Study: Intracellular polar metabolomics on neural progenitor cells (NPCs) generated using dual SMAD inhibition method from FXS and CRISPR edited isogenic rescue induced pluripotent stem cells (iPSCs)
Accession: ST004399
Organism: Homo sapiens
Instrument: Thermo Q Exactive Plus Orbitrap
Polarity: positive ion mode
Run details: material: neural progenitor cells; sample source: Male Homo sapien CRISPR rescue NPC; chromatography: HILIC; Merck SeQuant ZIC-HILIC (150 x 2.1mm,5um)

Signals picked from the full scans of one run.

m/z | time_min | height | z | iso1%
105.102 | 12.29 | 1.1e7 | - | -
72.081 | 12.29 | 1.1e6 | - | -
88.076 | 12.36 | 1.1e7 | - | -
113.107 | 12.36 | 2.5e6 | - | -
74.097 | 12.41 | 6.1e6 | - | -
147.113 | 12.48 | 8.2e6 | 1 | 6
74.097 | 12.48 | 5.6e6 | - | -
84.081 | 12.48 | 3.0e6 | 1 | 6
665.128 | 12.48 | 1.2e6 | 1 | 26
322.076 | 12.51 | 2.5e7 | 1 | 13
367.134 | 12.51 | 9.3e6 | 1 | 15
344.058 | 12.51 | 6.7e6 | 1 | 12
130.086 | 12.51 | 5.4e6 | 1 | 7
304.066 | 12.51 | 3.6e6 | 1 | 13
276.071 | 12.51 | 1.2e6 | 1 | 9
286.055 | 12.51 | 1.1e6 | 1 | 12
104.071 | 12.53 | 9.9e5 | - | -
122.081 | 12.56 | 6.9e6 | - | -
137.071 | 12.56 | 2.6e6 | 1 | 8
246.181 | 12.56 | 2.0e6 | 1 | 11
88.076 | 12.65 | 1.0e7 | - | -
105.102 | 12.68 | 9.9e6 | - | -
74.097 | 12.68 | 6.0e6 | - | -
72.081 | 12.70 | 1.2e6 | - | -
88.076 | 12.85 | 1.1e7 | - | -
105.102 | 12.85 | 1.1e7 | - | -
72.081 | 12.85 | 1.3e6 | - | -
131.118 | 12.87 | 8.8e5 | - | -
104.118 | 12.92 | 2.2e6 | - | -
125.071 | 12.97 | 1.0e6 | - | -
118.086 | 12.99 | 1.0e7 | - | -
175.119 | 13.01 | 5.9e7 | 1 | 6
219.109 | 13.04 | 9.4e5 | - | -
176.116 | 13.04 | 9.2e5 | - | -
112.087 | 13.06 | 1.4e6 | 1 | 7
130.097 | 13.06 | 1.2e6 | - | -
126.055 | 13.11 | 1.0e6 | - | -
131.118 | 13.16 | 9.1e5 | - | -
126.055 | 13.21 | 1.1e6 | - | -
88.076 | 13.25 | 1.2e7 | - | -
74.097 | 13.25 | 7.1e6 | - | -
131.118 | 13.25 | 9.9e5 | - | -
105.102 | 13.28 | 1.1e7 | - | -
125.071 | 13.28 | 1.0e6 | - | -
112.087 | 13.35 | 1.7e6 | - | -
126.055 | 13.37 | 1.2e6 | - | -
104.071 | 13.37 | 1.0e6 | - | -
88.076 | 13.49 | 1.1e7 | - | -
72.081 | 13.57 | 1.5e6 | - | -
131.118 | 13.76 | 9.9e5 | - | -
88.076 | 13.78 | 1.2e7 | - | -
105.102 | 13.78 | 1.1e7 | - | -
104.119 | 13.86 | 1.9e6 | - | -
125.071 | 13.86 | 1.0e6 | - | -
72.081 | 13.93 | 1.5e6 | - | -
118.086 | 14.02 | 9.3e6 | - | -
88.076 | 14.07 | 1.1e7 | - | -
88.076 | 14.15 | 1.2e7 | - | -
105.103 | 14.15 | 1.0e7 | - | -
122.081 | 14.15 | 5.5e6 | - | -
104.119 | 14.15 | 2.0e6 | - | -
72.081 | 14.17 | 1.5e6 | - | -
131.118 | 14.19 | 1.0e6 | - | -
104.119 | 14.24 | 1.9e6 | - | -
125.071 | 14.24 | 1.0e6 | - | -
88.076 | 14.34 | 1.1e7 | - | -
105.103 | 14.43 | 1.1e7 | - | -
122.081 | 14.43 | 5.8e6 | - | -
104.119 | 14.43 | 2.0e6 | - | -
88.076 | 14.46 | 1.2e7 | - | -
144.982 | 14.51 | 8.8e5 | - | -
113.107 | 14.53 | 3.2e6 | - | -
131.118 | 14.56 | 1.1e6 | - | -
118.086 | 14.58 | 9.9e6 | - | -
74.097 | 14.58 | 7.4e6 | - | -
144.982 | 14.60 | 1.3e6 | - | -
88.076 | 14.68 | 1.1e7 | - | -
88.076 | 14.75 | 1.2e7 | - | -
105.102 | 14.75 | 1.1e7 | - | -
74.097 | 14.75 | 7.1e6 | - | -
104.119 | 14.94 | 2.0e6 | - | -
125.071 | 14.94 | 9.5e5 | - | -
113.108 | 15.01 | 3.0e6 | - | -
126.055 | 15.01 | 9.0e5 | - | -
105.103 | 15.16 | 1.0e7 | - | -
74.097 | 15.25 | 6.8e6 | - | -
88.076 | 15.28 | 1.2e7 | - | -
125.071 | 15.28 | 1.0e6 | - | -
146.980 | 15.28 | 8.4e5 | - | -
72.081 | 15.30 | 1.7e6 | - | -
74.097 | 15.40 | 7.8e6 | - | -
144.982 | 15.40 | 1.8e6 | - | -
105.102 | 15.42 | 1.0e7 | - | -
104.119 | 15.42 | 1.9e6 | - | -
72.081 | 15.47 | 1.7e6 | - | -
88.076 | 15.59 | 1.1e7 | - | -
72.081 | 15.59 | 1.7e6 | - | -
144.982 | 15.64 | 1.5e6 | - | -
105.103 | 15.66 | 1.0e7 | - | -
131.118 | 15.74 | 9.6e5 | - | -
88.076 | 15.83 | 1.1e7 | - | -
104.119 | 15.98 | 1.8e6 | - | -
131.118 | 16.17 | 9.6e5 | - | -
74.097 | 16.32 | 7.7e6 | - | -
105.102 | 16.39 | 9.4e6 | - | -
